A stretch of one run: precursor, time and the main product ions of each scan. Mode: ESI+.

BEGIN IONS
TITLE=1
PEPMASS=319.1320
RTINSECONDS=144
277.1219 111
232.1157 50
231.1140 437
226.1072 42
214.0861 112
173.0791 39
172.0750 124
164.0622 41
160.0700 85
156.0612 230
136.0598 92
130.0484 39
129.0854 266
123.0455 78
122.0429 999
120.0637 332
112.0676 38
110.0536 485
95.0406 44
86.0766 199
84.0604 277
84.0241 70
END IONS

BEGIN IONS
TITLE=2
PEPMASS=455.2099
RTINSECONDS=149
359.1210 37
352.1817 80
339.0965 44
322.1691 67
311.1005 48
245.1187 70
244.1552 205
241.0709 40
233.0845 77
217.1228 127
216.1313 112
215.1276 999
195.0636 57
185.0786 115
169.1200 70
167.0684 100
129.0860 116
127.0697 41
120.0634 48
86.0770 56
84.0611 56
84.0241 49
END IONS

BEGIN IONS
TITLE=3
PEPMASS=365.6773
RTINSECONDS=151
341.2124 212
272.1233 237
244.1572 876
217.1232 286
199.0600 255
183.1375 205
182.0675 228
168.0695 221
167.0665 509
166.0735 186
159.0771 286
156.0663 235
155.0680 242
147.0969 312
136.0597 678
132.0859 200
129.0868 797
120.0631 586
110.0540 607
86.0771 999
84.0622 492
84.0229 214
END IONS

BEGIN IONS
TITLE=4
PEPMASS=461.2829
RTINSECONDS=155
252.1432 85
251.1400 356
230.1469 153
229.1433 999
224.1473 72
223.1438 588
221.1168 65
205.0876 237
183.1357 165
178.1208 260
158.0847 59
157.0815 528
138.0511 90
136.0590 71
129.0856 54
120.0642 110
113.0532 56
112.0567 61
110.0534 922
104.0340 73
101.0525 159
86.0773 189
END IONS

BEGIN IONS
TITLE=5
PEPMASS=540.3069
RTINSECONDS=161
537.3026 117
502.2512 86
454.2318 109
409.2431 119
391.2306 105
316.1794 93
312.1861 63
308.1897 157
264.1148 69
230.1019 63
229.1444 57
228.1238 116
216.1315 147
215.1277 999
201.1320 106
200.1275 672
195.0987 67
183.1371 65
183.1013 96
155.1035 121
120.0643 55
86.0769 213
END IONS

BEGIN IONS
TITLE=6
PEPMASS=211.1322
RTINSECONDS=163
211.1325 719
194.1044 61
183.1354 349
166.1087 40
155.1404 190
155.0615 78
154.0587 999
153.0499 128
139.1150 68
138.1124 613
127.0692 105
120.0628 48
114.0745 356
113.0532 40
112.0087 62
110.0428 69
99.0453 43
98.0418 597
87.0817 38
86.0768 453
END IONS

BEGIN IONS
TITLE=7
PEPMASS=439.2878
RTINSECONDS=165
439.2870 53
326.1988 104
324.2210 94
230.1476 33
229.1441 255
212.1357 106
211.1326 701
184.1399 126
183.1362 999
126.0385 51
116.0532 206
98.0417 77
86.0769 287
END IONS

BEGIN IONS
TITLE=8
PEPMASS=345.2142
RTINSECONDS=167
330.1841 54
279.1369 45
261.1248 37
252.1434 173
251.1405 999
234.1143 65
233.1274 45
230.1478 57
229.1436 398
224.1469 125
223.1444 757
211.1332 44
206.1166 78
183.1365 110
178.1210 212
166.0477 89
138.0519 133
116.0538 174
111.0540 36
110.0538 934
86.0771 142
END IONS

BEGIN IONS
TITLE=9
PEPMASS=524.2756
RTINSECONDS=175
508.2370 127
426.7130 42
426.2086 139
425.7075 585
425.2039 999
389.2146 32
377.6809 44
377.1787 145
376.6757 391
342.1738 35
267.0839 35
245.1161 34
229.1412 36
199.1318 212
195.0984 37
172.1383 53
171.1356 545
169.1193 36
126.0382 56
120.0659 34
86.0765 41
END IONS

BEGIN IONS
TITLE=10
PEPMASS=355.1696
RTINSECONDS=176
353.1472 362
352.1222 377
347.6716 343
347.1671 901
346.6653 596
320.1409 603
319.1067 354
318.1053 498
311.1329 482
297.1329 984
285.1112 328
283.0496 347
282.0702 434
262.0696 283
235.0993 283
194.1128 377
171.1357 999
114.0382 305
98.0436 302
86.0757 633
84.0245 449
END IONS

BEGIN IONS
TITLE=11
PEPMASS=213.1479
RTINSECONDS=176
211.1423 76
186.1523 40
185.1531 118
184.1392 39
170.0922 46
169.1250 31
168.1225 104
158.0125 58
154.0894 39
141.1338 64
140.1278 999
129.0916 40
125.1034 36
125.0661 38
124.0810 36
114.0731 262
110.0780 37
98.0433 30
86.0765 396
85.0218 67
84.0607 128
81.0522 48
END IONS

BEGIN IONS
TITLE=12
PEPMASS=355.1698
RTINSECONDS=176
347.1695 354
346.1524 340
341.1890 337
338.1534 283
337.1430 365
320.1378 407
318.1068 227
314.1496 248
311.1373 531
300.0946 319
279.0211 287
215.1654 227
213.1459 241
208.0951 358
197.1180 248
177.0885 237
171.1360 999
159.0763 216
130.0298 312
120.0636 588
112.0956 220
110.0515 294
END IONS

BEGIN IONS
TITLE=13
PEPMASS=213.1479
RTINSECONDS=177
211.1300 75
187.0319 77
185.1534 181
168.1232 166
141.1315 128
140.1281 999
139.1016 60
114.0731 141
113.0994 58
113.0150 138
111.1019 82
110.0368 43
106.0467 82
100.0576 100
99.0717 46
98.0828 101
97.0430 45
91.0360 45
86.0764 321
84.9399 139
84.0611 76
81.0474 70
END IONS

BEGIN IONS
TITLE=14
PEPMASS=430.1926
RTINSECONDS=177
430.1971 279
423.1826 71
381.6632 115
381.1566 301
380.6566 999
365.6698 72
342.1207 43
330.1333 111
316.1377 113
314.1246 48
310.1526 404
296.1563 68
287.1466 44
278.1475 50
269.1283 52
268.1129 49
199.1682 112
188.0576 67
129.0871 49
120.0653 86
86.0769 272
84.0234 85
END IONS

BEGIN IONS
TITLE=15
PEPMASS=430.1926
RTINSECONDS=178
430.1972 372
424.1867 60
423.1919 63
407.6855 57
407.1886 56
383.1912 92
381.6541 110
381.1616 245
380.6590 999
371.6513 119
330.1302 198
317.1368 61
316.1306 61
310.1506 317
296.1544 78
270.1220 83
235.0953 67
212.1301 54
199.1703 127
110.0513 61
86.0770 234
84.0245 98
END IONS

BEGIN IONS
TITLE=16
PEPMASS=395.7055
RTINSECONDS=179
393.2214 192
331.0861 146
302.1448 153
292.1110 144
262.1158 183
261.1091 241
257.1230 162
251.1410 213
246.1265 172
245.1197 999
239.1169 220
233.1208 602
229.1427 464
217.1247 267
183.1346 165
155.0660 521
152.0626 155
136.0586 994
127.0707 141
121.0688 232
120.0630 153
86.0761 211
END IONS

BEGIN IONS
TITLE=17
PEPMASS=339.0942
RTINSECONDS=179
330.2881 55
324.1219 68
301.1586 55
262.0296 62
261.1128 63
221.0836 63
205.0686 57
204.1052 71
186.1588 56
183.1009 55
166.0723 81
148.0077 57
146.0118 999
136.0590 70
131.0368 59
120.0642 295
110.0552 98
107.0298 98
104.9814 131
100.0034 221
86.9678 116
86.0763 66
END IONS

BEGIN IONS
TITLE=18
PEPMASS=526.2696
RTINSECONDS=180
425.7089 89
425.2037 262
408.1797 78
400.1956 96
399.1985 125
389.1637 92
376.6750 153
371.1566 159
361.1717 107
341.1398 112
313.1478 114
302.1445 82
245.1236 114
229.1434 999
217.1252 117
216.1127 85
183.1361 96
171.1373 242
155.0662 252
136.0596 77
120.0632 136
86.0773 151
END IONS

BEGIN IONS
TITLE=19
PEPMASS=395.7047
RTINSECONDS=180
378.1989 188
356.9110 176
303.1435 156
302.1420 489
290.1417 173
286.1584 161
262.1139 152
261.1099 470
257.1193 190
252.1220 291
245.1229 496
233.1165 674
229.1427 958
218.1210 169
217.1237 563
197.1122 195
183.1348 318
155.0671 546
137.0592 142
136.0603 999
120.0651 520
87.0799 159
END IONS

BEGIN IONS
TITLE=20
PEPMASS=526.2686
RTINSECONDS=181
425.7070 67
425.2047 104
399.1971 182
383.2254 115
377.1868 75
371.1556 111
361.1678 76
343.1578 203
341.1468 97
325.1471 89
245.1187 257
230.1463 127
229.1436 999
217.1241 99
183.1365 120
171.1338 80
169.1188 69
155.0656 254
136.0585 114
127.0689 71
120.0649 64
86.0777 65
END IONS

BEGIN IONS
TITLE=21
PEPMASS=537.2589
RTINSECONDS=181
510.2467 429
495.7338 530
495.2412 809
361.1658 530
341.1490 464
333.1740 486
325.1589 491
313.1485 968
280.1092 460
229.1492 526
215.1261 999
198.1030 712
188.0890 411
183.1361 482
159.0788 548
156.0515 513
150.0736 583
136.0613 699
132.0844 469
120.0638 429
102.0330 464
86.0761 933
END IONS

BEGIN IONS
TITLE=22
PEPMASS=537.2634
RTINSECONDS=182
495.7422 403
495.2442 999
361.1693 303
343.2225 272
328.2142 310
313.1460 317
307.1092 276
235.1313 369
226.1051 282
216.1125 255
215.1261 510
198.1027 286
183.1346 251
180.0890 358
155.0662 513
129.0874 441
128.0877 324
120.0621 606
115.0685 258
86.0759 679
84.0609 648
84.0250 344
END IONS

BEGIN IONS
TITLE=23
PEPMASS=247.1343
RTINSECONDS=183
202.1075 70
199.0506 41
197.1166 126
175.1169 102
174.1153 684
173.0978 41
172.0964 48
156.0765 293
154.0625 54
145.0820 52
142.0511 51
129.0532 77
122.0662 58
120.0633 999
113.0167 147
110.0428 47
104.8966 46
103.0337 73
103.0080 56
102.9512 41
100.0584 162
98.0420 97
END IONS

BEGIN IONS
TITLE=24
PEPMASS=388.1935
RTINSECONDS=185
386.1580 124
384.6611 148
369.6666 107
369.1662 256
368.6662 405
362.1547 131
361.6589 372
360.6642 188
353.1458 106
347.1758 224
346.6729 140
346.1628 221
345.6631 122
320.1326 221
311.1314 244
306.1364 110
302.1144 106
297.1294 218
199.1334 168
171.1351 999
167.1066 140
120.0636 122
END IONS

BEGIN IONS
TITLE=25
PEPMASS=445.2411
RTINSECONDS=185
399.1987 247
384.2250 91
383.2233 500
371.2034 73
360.1912 58
286.1673 228
263.1268 94
245.1178 296
236.1375 82
235.1341 398
230.1462 81
229.1435 932
218.1279 65
217.1221 376
183.1362 84
173.1165 58
156.0725 61
155.0657 197
137.0635 129
136.0597 999
127.0699 55
120.0642 92
END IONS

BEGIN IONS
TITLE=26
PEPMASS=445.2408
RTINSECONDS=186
400.1996 76
399.1972 241
384.2288 51
383.2232 366
371.2029 49
302.1428 52
287.1713 53
286.1680 270
263.1283 119
252.1254 72
246.1197 57
245.1179 310
235.1343 415
230.1488 79
229.1439 780
217.1226 385
183.1363 51
155.0664 211
137.0636 69
136.0599 999
127.0695 119
120.0635 81
END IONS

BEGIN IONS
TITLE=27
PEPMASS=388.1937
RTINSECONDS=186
369.6728 506
369.1603 210
368.6618 564
362.1754 159
362.1559 183
361.6587 165
360.6584 144
359.6631 331
352.6552 136
346.6681 346
342.1728 181
320.1380 441
297.1330 447
282.0742 157
230.1318 147
199.1363 163
197.1154 150
177.0880 198
171.1357 999
169.1217 196
166.0716 190
120.0618 212
END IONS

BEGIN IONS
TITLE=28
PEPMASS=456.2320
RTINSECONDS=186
439.1932 84
423.1518 37
415.2312 43
405.2096 63
383.2280 79
316.1627 31
292.1265 30
247.1331 47
245.1145 59
236.1352 69
235.1329 393
229.1441 56
217.1161 51
137.0621 159
136.0600 999
120.0631 72
119.0321 51
END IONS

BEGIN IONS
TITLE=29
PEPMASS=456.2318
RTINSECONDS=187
440.2031 31
439.1912 87
405.2101 163
383.2242 97
368.2004 35
325.6657 52
325.1630 57
292.1296 35
263.1286 80
247.1338 72
237.1398 33
236.1370 74
235.1329 379
229.1459 93
227.0985 30
219.1446 49
137.0619 120
136.0596 999
120.0633 63
110.0525 32
86.0773 37
END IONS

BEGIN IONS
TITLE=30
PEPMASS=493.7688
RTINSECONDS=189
480.2747 132
400.1963 147
399.2014 285
379.6776 136
371.2032 173
365.2087 410
338.2155 218
337.2173 844
263.1266 199
252.1245 138
246.1209 194
245.1172 315
240.1560 158
235.1300 349
229.1440 229
217.1223 408
183.1351 300
155.0667 332
136.0611 999
120.0632 283
116.0518 581
86.0750 153
END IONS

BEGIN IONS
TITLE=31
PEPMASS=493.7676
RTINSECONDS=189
480.2807 142
419.2118 144
400.2049 162
399.1952 478
365.2162 356
337.2150 402
302.1443 174
283.7024 140
263.1252 218
252.1172 160
245.1182 723
240.1586 162
235.1355 249
227.1027 163
225.1137 139
217.1240 425
211.1333 174
183.1364 360
155.0664 400
136.0594 702
116.0541 999
86.0769 144
END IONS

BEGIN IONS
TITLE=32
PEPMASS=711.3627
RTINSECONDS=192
698.4036 191
673.3350 298
655.3236 191
599.3222 333
593.2693 173
429.2146 462
428.2107 999
410.1980 202
331.1583 293
326.2048 179
323.1669 304
251.0962 216
245.1186 250
229.1400 214
216.0847 192
212.1289 320
211.1313 179
189.0744 285
120.0633 383
116.0516 177
110.0536 260
86.0764 641
END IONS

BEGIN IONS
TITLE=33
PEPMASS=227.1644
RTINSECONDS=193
210.9286 32
209.0436 30
200.1776 34
199.1701 72
185.0640 40
182.1455 38
181.1562 31
154.1436 482
140.0944 32
114.0739 247
109.0869 31
98.0783 68
86.0767 999
84.9380 81
END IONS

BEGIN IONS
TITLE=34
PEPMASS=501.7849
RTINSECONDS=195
408.1900 110
399.1956 94
383.2285 384
380.1885 121
331.1989 91
302.1469 111
287.2076 86
286.1686 194
261.1122 136
252.1245 90
245.1174 251
244.1149 90
229.1438 999
217.1201 158
213.1478 368
211.1295 150
185.1517 303
183.1338 153
155.0676 98
136.0589 428
120.0643 325
86.0751 140
END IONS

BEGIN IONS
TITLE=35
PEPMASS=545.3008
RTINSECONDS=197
384.2122 89
383.2235 738
365.2145 114
300.1783 156
298.1663 101
286.1681 254
263.1293 122
255.1623 104
251.1421 96
245.1154 216
230.1533 135
229.1452 999
229.1068 105
218.1232 95
201.1110 975
197.1172 114
173.1156 317
155.0689 112
136.0586 226
120.0635 156
116.0536 89
86.0773 172
END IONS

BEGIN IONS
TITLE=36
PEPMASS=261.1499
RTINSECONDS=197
261.1515 47
216.1267 67
188.9039 32
188.1293 117
170.0900 58
146.0796 31
132.0649 66
129.0550 44
121.0679 147
120.0643 999
118.0480 38
114.0731 36
114.0255 57
105.0523 81
103.0356 108
93.0508 32
91.0354 57
86.0756 44
END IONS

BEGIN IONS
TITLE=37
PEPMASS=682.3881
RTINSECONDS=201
653.3671 208
635.3516 248
564.2563 144
550.3024 173
454.2432 246
453.2406 418
360.1841 999
341.1817 180
308.1841 132
296.1920 173
263.1298 507
229.1456 210
226.1055 149
203.0884 144
197.1130 178
173.1165 167
129.0856 195
110.0521 192
102.0360 205
86.0769 482
84.0593 168
84.0246 187
END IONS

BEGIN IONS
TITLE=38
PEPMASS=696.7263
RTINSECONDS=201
693.8646 202
638.3585 482
622.9844 183
583.3258 271
535.2991 202
486.2687 311
472.2639 200
455.2773 282
374.1624 244
360.1872 509
325.1755 347
314.1866 284
286.1325 244
245.1006 999
226.1084 261
201.1311 189
200.1248 532
195.1002 179
173.1152 273
120.0626 377
101.0525 244
86.0767 751
END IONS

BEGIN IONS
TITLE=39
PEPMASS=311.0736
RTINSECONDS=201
311.0723 244
245.0928 131
230.0690 37
218.0104 88
173.0454 72
157.0663 67
156.0622 999
155.9966 412
155.0554 78
154.0468 101
141.0385 44
127.0328 68
109.0317 33
108.0263 350
93.0368 35
92.0299 245
END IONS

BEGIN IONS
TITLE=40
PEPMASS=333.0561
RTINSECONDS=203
333.0553 999
331.0754 89
312.0671 77
303.1118 170
285.1152 77
257.0830 81
254.9955 93
234.1142 69
232.8533 59
224.9272 69
213.0569 67
211.0485 69
182.9091 59
170.0489 123
158.9165 44
130.0494 520
91.0343 67
89.9402 166
END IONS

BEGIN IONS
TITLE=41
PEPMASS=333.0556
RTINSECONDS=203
333.0551 999
327.1554 75
300.8329 71
291.9431 111
288.0400 71
287.1216 69
286.1747 75
253.0325 83
221.0392 71
202.8593 69
196.8850 69
195.1017 69
192.0938 123
186.8596 81
159.0871 85
142.0556 115
131.0559 73
130.0469 711
117.9001 106
104.9901 108
86.0765 85
83.0369 67
END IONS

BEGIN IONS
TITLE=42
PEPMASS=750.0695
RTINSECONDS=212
745.3691 167
640.2978 187
583.3387 320
572.4986 180
496.7804 219
482.7885 140
476.2341 135
462.8268 135
457.2632 135
442.2389 169
396.1827 135
388.1830 201
344.1901 129
338.1809 149
323.6671 165
245.1028 999
228.1226 244
200.1256 480
171.0640 313
141.0873 140
129.0807 129
86.0391 219
END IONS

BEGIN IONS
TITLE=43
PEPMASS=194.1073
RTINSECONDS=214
192.1253 45
171.0330 64
170.9480 85
169.1221 54
139.0691 43
136.0288 126
135.0275 999
123.0635 38
121.0598 54
119.0609 88
109.0566 56
107.0307 413
98.9707 49
98.0388 64
84.9404 137
END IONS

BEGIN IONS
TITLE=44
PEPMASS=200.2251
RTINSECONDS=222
200.2237 999
198.1162 81
171.0768 89
162.0855 132
160.0667 74
158.9513 81
158.0762 68
157.9497 114
156.0672 91
143.9750 91
140.9435 261
140.0508 84
132.9227 84
128.9341 150
121.9369 137
112.9546 99
111.9991 117
102.9300 99
91.0324 251
86.0411 122
84.9367 68
END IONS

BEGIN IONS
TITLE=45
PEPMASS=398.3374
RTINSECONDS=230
398.3359 999
396.3029 56
339.0276 54
323.9798 83
304.8341 51
297.9851 64
294.8729 64
286.8143 57
278.9600 65
274.1280 75
252.9323 75
234.0493 62
225.0265 64
220.1239 54
209.9203 60
196.8940 52
188.8986 119
184.1189 75
159.9532 59
129.0874 73
128.0549 108
82.9250 81
END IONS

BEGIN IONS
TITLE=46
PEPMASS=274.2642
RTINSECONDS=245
274.2643 999
258.2588 93
256.2516 174
249.0319 80
230.9255 75
230.2292 58
207.9835 68
201.0114 65
198.8987 61
176.9263 116
157.0037 66
144.9151 120
136.9056 63
136.0621 101
133.0146 61
131.0716 90
125.0532 73
120.0700 78
106.0647 188
102.0722 86
88.0552 129
84.0216 63
END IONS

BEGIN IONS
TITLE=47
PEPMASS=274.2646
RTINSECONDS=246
274.2647 999
258.2621 9
257.2541 38
256.2538 180
252.9904 11
230.2293 21
212.2265 27
200.0626 9
196.0827 10
186.9684 8
171.0936 9
121.0216 8
111.9894 9
107.0701 22
106.0687 250
105.0516 11
103.0751 9
102.0727 93
99.9674 17
88.0563 255
86.0843 9
85.0821 8
END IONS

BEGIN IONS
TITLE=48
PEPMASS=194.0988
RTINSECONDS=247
194.1017 60
192.1260 85
182.9455 64
180.9154 63
173.0328 106
161.0280 81
159.0165 61
136.0824 45
136.0314 74
135.0548 60
135.0283 999
108.9451 50
108.0324 64
107.0328 432
105.0475 69
97.9793 61
97.9175 61
END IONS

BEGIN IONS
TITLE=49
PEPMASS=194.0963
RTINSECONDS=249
171.0006 92
154.9328 85
152.0885 110
151.1005 101
149.0334 64
136.9168 67
136.0318 81
135.0276 999
133.9291 108
133.0479 74
114.0341 94
113.9457 85
109.0386 152
108.0350 74
107.0319 898
105.9346 87
103.9641 108
103.0540 53
93.0513 101
83.9084 71
82.0426 85
END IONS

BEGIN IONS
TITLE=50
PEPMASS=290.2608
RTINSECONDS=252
290.2599 197
286.9104 58
286.0951 66
272.2509 63
260.8946 64
243.2419 151
243.2009 81
242.2387 999
216.9753 79
212.8510 66
160.0057 58
150.9264 71
135.0663 69
126.0025 64
122.0621 58
118.0687 84
115.0241 64
109.0416 72
102.0792 87
93.0259 58
88.0547 239
85.0803 71
END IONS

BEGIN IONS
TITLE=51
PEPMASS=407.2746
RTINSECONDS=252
354.2389 254
353.2403 999
335.2346 140
308.2292 194
307.2357 517
272.1687 114
271.1631 142
243.1295 452
225.1502 241
215.1651 123
213.1535 631
199.1361 327
197.1223 202
195.1064 183
187.0980 157
164.1103 181
163.0983 260
161.0888 127
159.1071 185
158.0863 114
145.0859 181
95.0649 196
END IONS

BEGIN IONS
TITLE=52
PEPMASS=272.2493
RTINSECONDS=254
272.2471 550
256.2557 999
255.2489 110
254.2364 500
245.8117 138
232.9402 138
230.2406 110
207.9333 163
204.0359 129
196.0679 110
193.0178 145
183.9608 157
174.8817 119
156.8893 145
127.0089 166
106.0667 638
105.9991 122
102.0729 515
101.0581 110
100.0563 236
88.0553 609
84.9415 223
END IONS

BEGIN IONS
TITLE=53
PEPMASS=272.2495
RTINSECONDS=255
272.2483 354
257.2600 116
256.2583 182
255.2381 66
254.9045 63
254.2389 999
239.0607 76
224.2261 68
210.9070 76
205.0618 61
200.1324 79
190.9928 64
177.0118 69
118.0687 68
116.0742 68
106.0678 113
102.0724 170
100.0560 103
88.0561 558
87.0417 71
86.0402 240
82.9245 64
END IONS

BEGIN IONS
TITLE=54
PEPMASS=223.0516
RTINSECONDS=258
215.9978 210
209.2161 204
208.9978 682
208.0251 226
207.0233 999
204.0249 204
196.9349 199
194.9833 177
190.9877 338
187.0187 204
177.0548 188
176.9644 204
163.0795 263
150.8849 226
134.9316 258
118.0577 188
116.9815 188
116.9473 150
114.9309 226
114.0798 220
88.9315 231
84.9408 177
END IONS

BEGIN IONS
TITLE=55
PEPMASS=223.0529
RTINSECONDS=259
219.9892 141
209.9993 114
208.9996 710
208.0198 238
207.0214 999
197.9648 165
192.9904 155
190.9863 747
184.9740 148
180.9532 158
179.9475 114
178.9529 158
176.9693 141
169.0216 141
155.9691 217
138.9452 90
98.9691 110
END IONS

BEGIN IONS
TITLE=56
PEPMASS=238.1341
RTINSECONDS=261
210.8958 71
208.1338 49
190.9466 61
179.0913 59
178.1104 999
172.8974 56
168.9334 51
162.9018 69
152.9471 73
140.9385 55
137.9138 47
136.0951 230
135.0632 58
134.0082 54
133.0480 78
127.1292 45
122.0690 42
119.0557 44
108.0650 55
99.9683 110
96.9071 48
93.0504 58
END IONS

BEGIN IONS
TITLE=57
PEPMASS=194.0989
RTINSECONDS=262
194.0977 59
154.0575 74
150.9514 59
143.9329 72
136.9186 110
136.0313 133
135.0283 999
132.9539 110
132.9141 45
130.9160 82
124.0042 94
118.9306 63
111.0529 61
108.0347 94
107.0663 69
107.0323 599
106.0541 69
105.0533 72
105.0251 47
79.0341 71
END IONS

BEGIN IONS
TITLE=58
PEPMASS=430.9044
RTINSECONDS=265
429.2498 999
427.9648 129
376.8637 88
371.9862 77
367.0216 77
360.8995 132
356.6801 124
318.1060 132
315.1815 103
276.8804 77
265.0113 83
244.1200 83
226.9418 90
207.0074 77
158.9478 134
136.9028 124
136.0583 95
133.0013 134
128.9333 134
125.0769 98
121.0845 85
90.9560 126
END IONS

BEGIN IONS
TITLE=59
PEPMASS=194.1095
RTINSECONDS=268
186.9241 54
174.9732 119
136.0341 78
135.0274 860
134.0538 98
128.9337 49
124.0134 89
118.9043 76
113.9176 52
107.0310 999
84.9397 87
79.0337 69
END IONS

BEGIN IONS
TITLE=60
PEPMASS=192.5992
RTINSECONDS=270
172.9469 61
154.0667 83
151.0966 48
145.9798 41
136.0316 139
135.0282 999
125.9696 64
108.0376 61
107.0302 141
105.0418 61
96.9219 70
81.0131 51
77.0202 71
END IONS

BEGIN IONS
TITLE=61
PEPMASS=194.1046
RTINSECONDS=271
163.0523 50
146.0896 37
143.9363 40
136.0293 111
135.0279 999
123.0032 38
116.9669 57
109.0109 71
107.0317 589
100.0028 66
91.0371 85
84.9443 94
END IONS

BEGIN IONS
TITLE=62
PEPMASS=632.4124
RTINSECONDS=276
483.2574 61
466.2529 84
465.2497 226
448.2435 54
447.2369 164
431.2751 119
374.2693 50
373.2673 213
357.2657 32
356.2601 286
355.2570 999
337.2452 32
END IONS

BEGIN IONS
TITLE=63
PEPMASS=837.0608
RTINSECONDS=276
449.2838 64
432.2766 212
431.2729 999
373.2675 44
355.2572 31
END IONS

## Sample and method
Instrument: maXis
Time: 72 h anaerobic incubation
Strain: Prevotella amnii CRIS 21A_A
Run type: medium control
Medium: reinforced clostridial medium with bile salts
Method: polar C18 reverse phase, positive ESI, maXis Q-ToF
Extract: methanol
Title: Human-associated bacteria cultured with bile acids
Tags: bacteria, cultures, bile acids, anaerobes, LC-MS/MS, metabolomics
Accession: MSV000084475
